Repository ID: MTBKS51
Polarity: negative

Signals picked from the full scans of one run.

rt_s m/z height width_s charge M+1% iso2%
768 206.975 1.4e1 5 - - -
768 135.899 5.1e0 7 - - -
769 102.949 2.5e1 3 - - -
769 112.986 1.5e1 6 - - -
769 126.927 6.1e0 5 - - -
770 197.859 1.0e1 5 - - -
771 707.455 3.4e1 3 - - -
771 206.979 2.0e1 15 - - -
771 134.900 1.7e1 14 - - -
771 706.462 1.4e1 5 - - -
772 175.868 6.1e0 6 - - -
773 299.262 1.7e1 6 - - -
773 217.857 1.0e1 5 - - -
773 114.938 2.2e1 5 - - -
773 173.929 9.8e0 8 - - -
773 178.977 9.1e0 10 - - -
774 486.284 3.0e1 15 - - -
774 162.986 1.4e1 9 - - -
775 816.523 1.3e1 5 - - -
775 709.475 1.0e1 7 - - -
775 136.895 8.7e0 6 - - -
775 189.856 7.1e0 8 - - -
775 311.172 5.2e1 10 - - -
775 128.937 9.4e0 5 - - -
775 270.870 8.1e0 5 - - -
775 168.989 7.1e0 5 - - -
776 518.962 8.1e0 6 - - -
776 301.099 5.1e0 5 - - -
777 126.933 9.8e0 7 - - -
777 300.269 5.1e0 3 - - -
777 102.956 1.4e1 5 - - -
777 102.935 9.7e0 4 - - -
777 176.863 8.1e0 3 - - -
778 137.010 3.3e1 18 - - -
778 141.924 6.1e0 3 - - -
778 263.177 8.3e0 7 - - -
778 496.711 5.1e0 4 - - -
779 707.468 3.9e1 7 - - -
779 741.473 2.4e1 8 - - -
779 200.863 1.6e1 8 - - -
779 742.447 1.0e1 6 - - -
779 103.923 5.6e0 4 - - -
779 118.901 5.1e0 6 - - -
780 187.861 8.5e0 3 - - -
780 755.455 6.1e0 3 - - -
780 316.890 5.1e0 6 - - -
780 311.174 3.3e1 2 - - -
780 705.456 2.9e1 5 - - -
781 134.896 1.7e1 3 - - -
781 317.789 6.1e0 5 - - -
782 815.506 2.1e1 6 - - -
782 114.940 1.7e1 5 - - -
782 199.853 2.5e1 7 - - -
782 174.869 1.8e1 10 - - -
783 146.936 1.8e1 3 - - -
784 173.877 1.4e1 5 - - -
784 272.797 1.2e1 6 - - -
784 183.016 1.1e1 6 - - -
784 136.897 7.1e0 8 - - -
784 493.256 5.1e0 6 - - -
784 183.859 8.1e0 2 - - -
784 742.468 5.1e0 5 - - -
785 299.261 2.5e1 8 - - -
785 102.953 1.7e1 4 - - -
786 475.811 7.1e0 8 - - -
786 103.917 6.8e0 4 - - -
786 831.497 9.1e0 4 - - -
787 113.927 9.1e0 4 - - -
787 162.986 8.1e0 3 - - -
788 681.451 1.5e1 4 - - -
788 476.189 8.1e0 3 - - -
788 487.306 6.1e0 4 - - -
788 173.935 5.1e0 7 - - -
788 206.972 1.8e1 5 - - -
788 171.937 6.1e0 4 - - -
789 311.169 3.4e1 9 - - -
789 815.497 2.3e1 3 - - -
789 128.931 8.1e0 10 - - -
791 199.855 2.7e1 9 - - -
791 187.860 6.1e0 4 - - -
791 102.948 2.3e1 6 - - -
791 101.945 9.1e0 2 - - -
793 118.931 1.6e1 23 - - -
793 641.392 9.1e0 5 - - -
793 200.860 2.2e1 10 - - -
794 144.925 3.6e1 26 - - -
794 477.182 8.1e0 2 - - -
794 187.980 6.1e0 4 - - -
794 162.985 1.2e1 3 - - -
794 104.930 5.1e0 3 - - -
795 101.935 1.6e1 4 - - -
795 216.856 1.3e1 10 - - -
795 486.283 2.6e1 4 - - -
796 311.172 3.7e1 11 - - -
796 136.894 1.1e1 7 - - -
796 112.988 1.7e1 3 - - -
796 518.974 1.4e1 5 - - -
796 134.990 1.2e1 13 - - -
797 705.446 3.5e1 7 - - -
797 114.937 2.2e1 20 - - -
